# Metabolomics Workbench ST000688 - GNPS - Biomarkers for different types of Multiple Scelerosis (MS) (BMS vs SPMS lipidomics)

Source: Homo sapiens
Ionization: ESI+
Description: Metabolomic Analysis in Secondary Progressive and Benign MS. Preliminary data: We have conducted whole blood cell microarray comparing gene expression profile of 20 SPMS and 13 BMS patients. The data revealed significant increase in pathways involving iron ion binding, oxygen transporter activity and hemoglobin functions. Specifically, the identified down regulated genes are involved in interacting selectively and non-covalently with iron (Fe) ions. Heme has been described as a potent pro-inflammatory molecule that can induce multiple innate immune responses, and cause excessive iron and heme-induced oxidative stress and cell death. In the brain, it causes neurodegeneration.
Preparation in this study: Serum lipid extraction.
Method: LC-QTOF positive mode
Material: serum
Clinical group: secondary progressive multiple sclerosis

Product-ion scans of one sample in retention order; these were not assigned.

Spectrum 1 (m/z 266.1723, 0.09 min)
| m/z | rel. int. |
|---|---|
| 57.0461 | 1 |
| 107.9642 | 1 |
| 115.0795 | 1 |
| 121.0282 | 3 |
| 123.0819 | 1 |
| 128.9577 | 1 |
| 137.0562 | 2 |
| 146.0550 | 1 |
| 149.0228 | 30 |
| 150.0257 | 26 |
| 164.9510 | 1 |
| 165.0025 | 5 |
| 173.0817 | 1 |
| 182.9625 | 5 |
| 192.9656 | 1 |
| 199.0282 | 1 |
| 206.0899 | 1 |
| 224.1309 | 1 |
| 231.1565 | 1 |
| 249.1693 | 1 |
| 249.2178 | 1 |
| 266.1724 | 100 |

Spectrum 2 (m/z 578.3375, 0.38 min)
| m/z | rel. int. |
|---|---|
| 112.8953 | 8 |
| 114.8928 | 6 |
| 136.9397 | 90 |
| 166.9499 | 5 |
| 202.9706 | 4 |
| 218.2467 | 2 |
| 218.9421 | 76 |
| 234.9158 | 32 |
| 246.7868 | 2 |
| 268.8302 | 3 |
| 270.8277 | 2 |
| 284.8049 | 2 |
| 284.9727 | 6 |
| 292.8746 | 3 |
| 294.8728 | 3 |
| 300.9454 | 77 |
| 308.8495 | 4 |
| 316.9194 | 100 |
| 332.8932 | 8 |
| 382.9504 | 13 |
| 398.9224 | 34 |
| 414.8979 | 13 |
| 480.7592 | 4 |
| 480.8213 | 3 |
| 480.9266 | 97 |
| 481.1030 | 3 |
| 496.8991 | 22 |
| 497.2404 | 3 |
| 534.1990 | 3 |
| 560.1874 | 9 |
| 561.1914 | 3 |
| 561.3135 | 4 |
| 576.3739 | 3 |
| 578.3383 | 13 |

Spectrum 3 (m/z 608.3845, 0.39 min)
| m/z | rel. int. |
|---|---|
| 112.8949 | 22 |
| 114.8932 | 18 |
| 116.8912 | 7 |
| 133.0853 | 8 |
| 136.9404 | 26 |
| 166.9497 | 43 |
| 218.9447 | 13 |
| 249.0278 | 8 |
| 268.8284 | 7 |
| 270.8278 | 20 |
| 272.8264 | 10 |
| 278.8952 | 7 |
| 292.8756 | 18 |
| 294.8720 | 25 |
| 296.8708 | 8 |
| 300.9468 | 13 |
| 316.9206 | 13 |
| 330.9567 | 34 |
| 346.7624 | 7 |
| 346.9306 | 30 |
| 428.7610 | 21 |
| 428.9334 | 9 |
| 444.7363 | 8 |
| 444.9034 | 8 |
| 466.7785 | 10 |
| 468.7475 | 11 |
| 480.9245 | 8 |
| 510.2558 | 7 |
| 510.7633 | 39 |
| 510.9340 | 42 |
| 526.2354 | 12 |
| 526.7375 | 7 |
| 526.9075 | 9 |
| 590.2451 | 13 |
| 591.3607 | 41 |
| 608.3828 | 100 |

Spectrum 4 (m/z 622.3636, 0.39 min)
| m/z | rel. int. |
|---|---|
| 112.8954 | 50 |
| 114.8930 | 52 |
| 136.9397 | 26 |
| 218.9417 | 13 |
| 262.7557 | 13 |
| 262.9226 | 9 |
| 268.8296 | 30 |
| 270.8295 | 51 |
| 276.8999 | 32 |
| 278.8984 | 66 |
| 284.9733 | 9 |
| 286.8035 | 15 |
| 292.8748 | 77 |
| 294.8730 | 100 |
| 300.9465 | 23 |
| 316.9225 | 18 |
| 338.6885 | 10 |
| 360.9628 | 10 |
| 376.9337 | 11 |
| 384.9018 | 10 |
| 426.7632 | 42 |
| 442.7387 | 30 |
| 442.9055 | 34 |
| 458.8813 | 58 |
| 458.9615 | 9 |
| 466.7856 | 11 |
| 524.2142 | 19 |
| 524.7400 | 96 |
| 524.9077 | 53 |
| 540.7108 | 13 |
| 540.8859 | 45 |
| 540.9354 | 10 |
| 562.1947 | 28 |
| 563.1934 | 10 |
| 604.2222 | 12 |
| 622.3627 | 14 |

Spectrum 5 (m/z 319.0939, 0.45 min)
| m/z | rel. int. |
|---|---|
| 94.9294 | 4 |
| 136.9393 | 53 |
| 138.9376 | 100 |
| 176.8752 | 2 |
| 218.9426 | 22 |
| 220.9410 | 43 |
| 236.9163 | 22 |
| 274.9084 | 4 |
| 319.0945 | 50 |

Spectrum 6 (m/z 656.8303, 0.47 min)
| m/z | rel. int. |
|---|---|
| 136.9386 | 60 |
| 166.9484 | 31 |
| 176.8732 | 27 |
| 234.9161 | 76 |
| 264.9278 | 52 |
| 278.8935 | 36 |
| 281.0098 | 26 |
| 292.8748 | 29 |
| 294.8739 | 32 |
| 294.9328 | 26 |
| 296.8716 | 33 |
| 296.9323 | 52 |
| 316.9166 | 28 |
| 316.9623 | 26 |
| 318.9478 | 26 |
| 324.9135 | 26 |
| 332.8934 | 64 |
| 362.9109 | 49 |
| 362.9366 | 59 |
| 376.9306 | 37 |
| 378.9305 | 65 |
| 379.0019 | 42 |
| 389.0300 | 43 |
| 392.9061 | 40 |
| 394.9051 | 80 |
| 460.8802 | 62 |
| 472.8551 | 42 |
| 498.8154 | 56 |
| 535.0872 | 28 |
| 558.8594 | 100 |
| 558.9120 | 68 |
| 559.2546 | 28 |
| 596.7919 | 32 |
| 596.8511 | 35 |
| 621.2220 | 38 |
| 656.8278 | 88 |

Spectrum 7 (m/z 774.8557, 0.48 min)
| m/z | rel. int. |
|---|---|
| 114.8885 | 11 |
| 136.9373 | 12 |
| 136.9461 | 20 |
| 176.8756 | 33 |
| 218.9393 | 19 |
| 234.9167 | 43 |
| 300.9466 | 64 |
| 316.8329 | 7 |
| 316.9178 | 59 |
| 324.9105 | 7 |
| 332.8871 | 19 |
| 332.8954 | 19 |
| 340.8779 | 33 |
| 344.8602 | 12 |
| 398.9256 | 54 |
| 414.8953 | 62 |
| 425.1431 | 26 |
| 480.9255 | 53 |
| 496.8977 | 88 |
| 496.9714 | 9 |
| 532.8484 | 15 |
| 578.8124 | 48 |
| 578.9053 | 58 |
| 579.2145 | 20 |
| 594.8751 | 100 |
| 595.1956 | 10 |
| 610.8613 | 21 |
| 616.7379 | 21 |
| 632.8957 | 21 |
| 676.7870 | 51 |
| 676.8751 | 59 |
| 714.7809 | 11 |
| 714.8187 | 28 |
| 715.1836 | 8 |
| 730.7410 | 17 |
| 774.8568 | 92 |

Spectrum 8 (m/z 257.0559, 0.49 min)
| m/z | rel. int. |
|---|---|
| 60.0843 | 3 |
| 81.0695 | 2 |
| 91.0558 | 4 |
| 105.0323 | 2 |
| 115.0545 | 4 |
| 116.0629 | 3 |
| 129.0726 | 3 |
| 131.0501 | 3 |
| 131.0853 | 6 |
| 141.0693 | 4 |
| 144.0566 | 5 |
| 159.0793 | 12 |
| 163.0761 | 3 |
| 164.0805 | 5 |
| 165.0909 | 2 |
| 166.0643 | 2 |
| 167.0724 | 76 |
| 173.1236 | 2 |
| 182.0955 | 100 |
| 186.1022 | 3 |
| 193.1195 | 3 |
| 196.9512 | 8 |
| 197.1223 | 3 |
| 197.1533 | 4 |
| 207.1395 | 2 |
| 214.9602 | 2 |
| 240.1349 | 3 |
| 257.0555 | 5 |

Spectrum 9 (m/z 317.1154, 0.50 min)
| m/z | rel. int. |
|---|---|
| 136.9393 | 87 |
| 218.9423 | 33 |
| 234.9164 | 17 |
| 257.1340 | 2 |
| 271.2062 | 2 |
| 317.1141 | 100 |

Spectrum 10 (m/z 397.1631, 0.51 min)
| m/z | rel. int. |
|---|---|
| 115.0534 | 2 |
| 119.0868 | 17 |
| 135.0853 | 5 |
| 136.9389 | 6 |
| 147.0844 | 1 |
| 176.8763 | 8 |
| 222.9871 | 2 |
| 223.1452 | 2 |
| 233.0329 | 7 |
| 245.1539 | 5 |
| 249.0110 | 9 |
| 284.9682 | 15 |
| 298.9210 | 10 |
| 299.0942 | 4 |
| 299.1186 | 4 |
| 309.1429 | 4 |
| 315.0783 | 6 |
| 315.0955 | 12 |
| 336.9024 | 8 |
| 337.0627 | 2 |
| 337.0736 | 6 |
| 337.0902 | 6 |
| 337.1721 | 6 |
| 353.1337 | 2 |
| 379.1779 | 9 |
| 379.2453 | 7 |
| 379.2783 | 7 |
| 397.1622 | 100 |

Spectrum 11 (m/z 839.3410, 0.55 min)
| m/z | rel. int. |
|---|---|
| 425.1359 | 27 |
| 453.1678 | 100 |
| 839.3387 | 12 |

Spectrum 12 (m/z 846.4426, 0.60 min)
| m/z | rel. int. |
|---|---|
| 119.0849 | 15 |
| 135.0792 | 4 |
| 281.1375 | 8 |
| 295.1169 | 2 |
| 415.2109 | 100 |
| 432.2378 | 50 |
| 846.4431 | 19 |

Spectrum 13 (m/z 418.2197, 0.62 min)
| m/z | rel. int. |
|---|---|
| 91.0538 | 2 |
| 105.0711 | 2 |
| 117.0717 | 2 |
| 118.0727 | 3 |
| 119.0854 | 86 |
| 120.0888 | 85 |
| 121.0921 | 28 |
| 122.0970 | 4 |
| 133.0676 | 2 |
| 135.0784 | 7 |
| 136.0818 | 5 |
| 137.0839 | 2 |
| 236.1534 | 2 |
| 284.1472 | 2 |
| 401.2002 | 4 |
| 401.3063 | 2 |
| 418.2207 | 100 |

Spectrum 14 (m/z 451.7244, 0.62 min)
| m/z | rel. int. |
|---|---|
| 120.0882 | 26 |
| 135.0743 | 28 |
| 392.1594 | 71 |
| 434.3325 | 100 |
| 435.1703 | 100 |

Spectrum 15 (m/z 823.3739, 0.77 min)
| m/z | rel. int. |
|---|---|
| 409.1752 | 12 |
| 437.1940 | 100 |
| 823.3798 | 34 |

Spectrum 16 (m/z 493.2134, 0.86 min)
| m/z | rel. int. |
|---|---|
| 165.0315 | 4 |
| 175.0143 | 7 |
| 231.0782 | 2 |
| 275.0676 | 4 |
| 321.0294 | 4 |
| 331.1304 | 33 |
| 339.0392 | 4 |
| 369.1836 | 2 |
| 377.0925 | 15 |
| 387.1941 | 16 |
| 395.1017 | 26 |
| 433.1545 | 23 |
| 448.2115 | 2 |
| 451.1654 | 100 |
| 476.3046 | 3 |
| 493.2136 | 93 |

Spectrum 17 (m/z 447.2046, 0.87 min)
| m/z | rel. int. |
|---|---|
| 57.0719 | 1 |
| 119.0849 | 3 |
| 120.0882 | 2 |
| 133.1003 | 2 |
| 134.1040 | 1 |
| 135.0795 | 1 |
| 136.0833 | 1 |
| 143.0824 | 1 |
| 147.1157 | 2 |
| 149.0215 | 1 |
| 149.0951 | 1 |
| 165.0303 | 11 |
| 175.0140 | 1 |
| 241.0620 | 2 |
| 277.2136 | 1 |
| 296.1613 | 1 |
| 297.1249 | 6 |
| 299.2704 | 1 |
| 331.1309 | 2 |
| 335.0830 | 1 |
| 341.2462 | 1 |
| 353.1876 | 16 |
| 365.1370 | 2 |
| 383.3336 | 1 |
| 387.1965 | 2 |
| 387.3286 | 1 |
| 391.1433 | 8 |
| 393.3221 | 1 |
| 401.3381 | 2 |
| 411.3262 | 3 |
| 416.2151 | 1 |
| 429.3372 | 7 |
| 430.2321 | 9 |
| 447.2063 | 100 |

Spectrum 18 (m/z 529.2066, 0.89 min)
| m/z | rel. int. |
|---|---|
| 409.1754 | 22 |
| 473.1472 | 100 |
| 529.2095 | 33 |

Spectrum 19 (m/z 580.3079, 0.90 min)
| m/z | rel. int. |
|---|---|
| 74.0980 | 15 |
| 88.1123 | 100 |
| 301.1394 | 7 |
| 302.1457 | 11 |
| 387.1929 | 5 |
| 409.1771 | 5 |
| 433.1638 | 6 |
| 437.1951 | 15 |
| 438.2007 | 9 |
| 451.1601 | 17 |
| 475.1519 | 6 |
| 476.1503 | 10 |
| 507.1562 | 6 |
| 520.1602 | 9 |
| 520.2151 | 5 |
| 521.2006 | 6 |
| 521.2137 | 5 |
| 524.2545 | 45 |
| 562.4208 | 4 |
| 563.2119 | 12 |
| 563.2645 | 19 |

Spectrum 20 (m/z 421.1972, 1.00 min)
| m/z | rel. int. |
|---|---|
| 153.0754 | 1 |
| 256.9983 | 1 |
| 287.1459 | 2 |
| 338.9701 | 2 |
| 341.2673 | 1 |
| 393.3377 | 1 |
| 403.3194 | 3 |
| 403.3583 | 1 |
| 421.1964 | 100 |

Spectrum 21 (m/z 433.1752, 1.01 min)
| m/z | rel. int. |
|---|---|
| 69.0364 | 3 |
| 92.0573 | 3 |
| 107.0863 | 5 |
| 119.0855 | 94 |
| 120.0886 | 34 |
| 130.0575 | 4 |
| 133.0632 | 4 |
| 134.0668 | 3 |
| 135.0800 | 21 |
| 136.0833 | 10 |
| 147.0620 | 5 |
| 281.1339 | 6 |
| 282.1429 | 9 |
| 295.1149 | 2 |
| 296.1205 | 8 |
| 351.0968 | 7 |
| 373.1348 | 2 |
| 392.1681 | 15 |
| 397.3196 | 5 |
| 415.2095 | 3 |
| 415.3206 | 2 |
| 415.3510 | 4 |
| 416.2144 | 100 |
| 433.1774 | 61 |

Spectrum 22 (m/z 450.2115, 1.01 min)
| m/z | rel. int. |
|---|---|
| 91.0620 | 3 |
| 100.1125 | 3 |
| 107.0842 | 3 |
| 119.0849 | 50 |
| 135.0794 | 4 |
| 135.0914 | 5 |
| 147.0228 | 3 |
| 299.1041 | 7 |
| 321.0300 | 2 |
| 349.0978 | 30 |
| 392.1616 | 4 |
| 393.0915 | 7 |
| 394.0882 | 4 |
| 397.3069 | 4 |
| 404.3678 | 4 |
| 405.1575 | 8 |
| 414.3394 | 10 |
| 414.3505 | 4 |
| 415.2314 | 9 |
| 415.3609 | 5 |
| 432.3524 | 16 |
| 433.1777 | 100 |
| 450.2174 | 58 |

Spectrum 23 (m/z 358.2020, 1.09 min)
| m/z | rel. int. |
|---|---|
| 57.0736 | 2 |
| 60.0611 | 3 |
| 91.0540 | 16 |
| 121.1024 | 3 |
| 139.1099 | 3 |
| 149.0233 | 20 |
| 152.0621 | 6 |
| 165.0656 | 8 |
| 205.0843 | 15 |
| 214.9530 | 7 |
| 216.9485 | 3 |
| 228.1590 | 3 |
| 245.2218 | 3 |
| 256.9622 | 51 |
| 263.2374 | 5 |
| 272.1329 | 5 |
| 274.9740 | 21 |
| 277.1819 | 2 |
| 281.2104 | 10 |
| 281.2447 | 12 |
| 292.9884 | 4 |
| 309.2061 | 12 |
| 309.2411 | 11 |
| 313.1427 | 54 |
| 323.2655 | 18 |
| 341.0941 | 88 |
| 341.1799 | 4 |
| 341.2669 | 7 |
| 341.3047 | 5 |
| 358.2019 | 100 |

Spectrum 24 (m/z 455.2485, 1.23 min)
| m/z | rel. int. |
|---|---|
| 59.0630 | 50 |
| 119.0848 | 29 |
| 119.0964 | 4 |
| 133.0666 | 12 |
| 159.1177 | 5 |
| 173.1339 | 5 |
| 211.1663 | 4 |
| 251.2351 | 2 |
| 255.1797 | 4 |
| 383.3393 | 10 |
| 391.3638 | 12 |
| 395.1532 | 5 |
| 395.3527 | 35 |
| 401.3426 | 10 |
| 402.3084 | 5 |
| 419.3428 | 21 |
| 419.3621 | 10 |
| 437.3582 | 17 |
| 455.2422 | 100 |

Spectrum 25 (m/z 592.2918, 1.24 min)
| m/z | rel. int. |
|---|---|
| 87.1047 | 1 |
| 104.1070 | 12 |
| 133.0640 | 3 |
| 146.9803 | 6 |
| 162.9444 | 2 |
| 178.1248 | 1 |
| 279.1225 | 2 |
| 293.1770 | 4 |
| 337.2738 | 3 |
| 387.2925 | 1 |
| 409.2698 | 3 |
| 413.1790 | 1 |
| 413.1946 | 1 |
| 417.1429 | 1 |
| 417.1691 | 4 |
| 429.1700 | 8 |
| 447.1769 | 3 |
| 457.2263 | 2 |
| 473.1885 | 2 |
| 476.2421 | 10 |
| 479.1801 | 2 |
| 483.2456 | 7 |
| 489.2224 | 2 |
| 516.3040 | 5 |
| 532.2631 | 28 |
| 533.2560 | 39 |
| 562.2846 | 2 |
| 562.3062 | 5 |
| 562.8151 | 1 |
| 575.1041 | 8 |
| 590.3871 | 4 |
| 592.2932 | 100 |

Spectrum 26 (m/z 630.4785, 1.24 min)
| m/z | rel. int. |
|---|---|
| 86.0979 | 1 |
| 89.0622 | 2 |
| 133.0849 | 8 |
| 175.0958 | 2 |
| 177.1104 | 4 |
| 243.2322 | 1 |
| 283.1868 | 1 |
| 371.2244 | 1 |
| 415.2611 | 1 |
| 459.2775 | 23 |
| 518.7346 | 2 |
| 527.1532 | 1 |
| 569.2047 | 2 |
| 572.3384 | 1 |
| 600.2872 | 1 |
| 613.4476 | 2 |
| 613.4598 | 4 |
| 628.4188 | 1 |
| 630.4775 | 100 |

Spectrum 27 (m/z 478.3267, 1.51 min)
| m/z | rel. int. |
|---|---|
| 62.0615 | 3 |
| 135.1169 | 2 |
| 216.0620 | 2 |
| 263.2351 | 4 |
| 306.2795 | 10 |
| 337.2733 | 100 |
| 417.2387 | 4 |
| 419.2533 | 3 |
| 460.2812 | 37 |
| 478.3297 | 43 |

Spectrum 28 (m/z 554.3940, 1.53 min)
| m/z | rel. int. |
|---|---|
| 184.0729 | 35 |
| 478.3327 | 5 |
| 496.3408 | 100 |
| 554.3934 | 14 |

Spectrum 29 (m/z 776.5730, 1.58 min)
| m/z | rel. int. |
|---|---|
| 89.0591 | 1 |
| 104.1069 | 2 |
| 105.1113 | 1 |
| 133.0856 | 4 |
| 175.1050 | 1 |
| 177.1111 | 4 |
| 177.1230 | 1 |
| 184.0748 | 1 |
| 221.1342 | 3 |
| 265.1659 | 1 |
| 478.3294 | 1 |
| 496.3373 | 1 |
| 518.3221 | 5 |
| 528.3193 | 3 |
| 528.8195 | 1 |
| 529.3120 | 2 |
| 591.3572 | 12 |
| 613.1740 | 1 |
| 759.5349 | 2 |
| 759.5719 | 1 |
| 766.4763 | 1 |
| 766.4927 | 2 |
| 776.5750 | 100 |

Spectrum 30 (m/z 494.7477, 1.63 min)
| m/z | rel. int. |
|---|---|
| 104.1083 | 5 |
| 133.0854 | 12 |
| 184.0716 | 100 |
| 229.0011 | 15 |
| 258.1124 | 16 |
| 313.2776 | 4 |
| 327.1964 | 9 |
| 375.1886 | 44 |
| 432.1867 | 8 |
| 435.1943 | 53 |
| 449.1980 | 32 |
| 464.2640 | 27 |
| 478.3316 | 47 |

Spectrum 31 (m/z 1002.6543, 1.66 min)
| m/z | rel. int. |
|---|---|
| 104.1068 | 1 |
| 184.0726 | 1 |
| 459.2487 | 1 |
| 478.3290 | 1 |
| 496.3411 | 8 |
| 497.3439 | 1 |
| 507.3258 | 1 |
| 510.3570 | 1 |
| 518.3209 | 4 |
| 519.3250 | 1 |
| 754.9969 | 1 |
| 755.4885 | 1 |
| 910.5425 | 1 |
| 991.6755 | 23 |
| 992.6757 | 7 |
| 999.9094 | 1 |
| 1002.6595 | 100 |

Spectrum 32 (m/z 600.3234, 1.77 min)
| m/z | rel. int. |
|---|---|
| 89.0606 | 2 |
| 104.1074 | 51 |
| 105.1109 | 10 |
| 124.9998 | 3 |
| 133.0867 | 3 |
| 146.9831 | 2 |
| 177.1131 | 4 |
| 184.0724 | 21 |
| 262.0818 | 3 |
| 313.2738 | 2 |
| 415.2553 | 13 |
| 437.2047 | 24 |
| 459.2490 | 45 |
| 497.2210 | 2 |
| 504.3421 | 3 |
| 518.3212 | 100 |
| 539.2048 | 3 |
| 540.3058 | 13 |
| 583.4407 | 4 |
| 600.3248 | 91 |

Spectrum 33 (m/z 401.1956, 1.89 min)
| m/z | rel. int. |
|---|---|
| 85.0298 | 1 |
| 86.0362 | 1 |
| 159.0820 | 1 |
| 281.1822 | 3 |
| 317.1989 | 1 |
| 319.1906 | 6 |
| 337.2106 | 1 |
| 341.0944 | 4 |
| 341.1870 | 9 |
| 343.2160 | 1 |
| 351.2978 | 1 |
| 359.1911 | 4 |
| 401.1987 | 100 |

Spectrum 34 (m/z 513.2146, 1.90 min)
| m/z | rel. int. |
|---|---|
| 184.0723 | 3 |
| 250.9836 | 2 |
| 457.1535 | 100 |
| 513.2162 | 29 |

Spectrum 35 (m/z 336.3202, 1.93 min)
| m/z | rel. int. |
|---|---|
| 57.0719 | 3 |
| 89.0602 | 25 |
| 121.0987 | 3 |
| 133.0853 | 10 |
| 151.0963 | 100 |
| 301.2870 | 6 |
| 319.1989 | 2 |
| 319.2862 | 69 |
| 336.3237 | 45 |

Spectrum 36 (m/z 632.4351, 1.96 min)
| m/z | rel. int. |
|---|---|
| 95.0836 | 22 |
| 100.1120 | 33 |
| 104.1087 | 26 |
| 119.0877 | 40 |
| 133.0654 | 33 |
| 184.0723 | 70 |
| 205.0182 | 19 |
| 213.1149 | 24 |
| 237.1606 | 28 |
| 251.1694 | 26 |
| 281.2480 | 22 |
| 299.2601 | 23 |
| 337.2791 | 18 |
| 339.2539 | 50 |
| 359.1723 | 22 |
| 399.2150 | 25 |
| 457.1518 | 28 |
| 469.3529 | 69 |
| 491.3686 | 31 |
| 512.3077 | 30 |
| 529.1799 | 30 |
| 532.3398 | 38 |
| 533.2916 | 64 |
| 547.3584 | 15 |
| 550.3060 | 35 |
| 550.3308 | 15 |
| 572.2751 | 49 |
| 573.2643 | 100 |
| 591.1758 | 16 |
| 596.3342 | 32 |
| 597.1409 | 16 |
| 597.3766 | 16 |
| 597.3906 | 30 |
| 614.4485 | 65 |
| 615.5238 | 20 |
| 630.4103 | 16 |

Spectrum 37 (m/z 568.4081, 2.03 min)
| m/z | rel. int. |
|---|---|
| 104.1061 | 3 |
| 184.0734 | 10 |
| 492.3461 | 5 |
| 509.2674 | 5 |
| 510.3572 | 100 |
| 568.4113 | 10 |

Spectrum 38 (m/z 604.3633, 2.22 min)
| m/z | rel. int. |
|---|---|
| 74.0972 | 10 |
| 119.0848 | 2 |
| 146.9817 | 9 |
| 341.3067 | 11 |
| 441.3278 | 3 |
| 487.2788 | 36 |
| 546.3539 | 100 |
| 604.3642 | 63 |

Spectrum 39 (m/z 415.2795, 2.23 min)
| m/z | rel. int. |
|---|---|
| 119.0851 | 4 |
| 295.1946 | 100 |
| 313.2051 | 49 |
| 331.2155 | 7 |
| 355.2158 | 10 |
| 355.2523 | 6 |
| 373.2264 | 3 |
| 373.2606 | 2 |
| 415.2829 | 24 |

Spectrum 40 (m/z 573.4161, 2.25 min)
| m/z | rel. int. |
|---|---|
| 261.0437 | 1 |
| 279.0569 | 1 |
| 317.1850 | 1 |
| 367.2935 | 1 |
| 453.1848 | 17 |
| 471.1952 | 9 |
| 487.2809 | 3 |
| 488.2915 | 1 |
| 495.4207 | 1 |
| 513.1520 | 1 |
| 513.3303 | 4 |
| 532.1685 | 2 |
| 537.4346 | 1 |
| 541.3969 | 1 |
| 546.3542 | 1 |
| 555.4415 | 3 |
| 573.4167 | 100 |
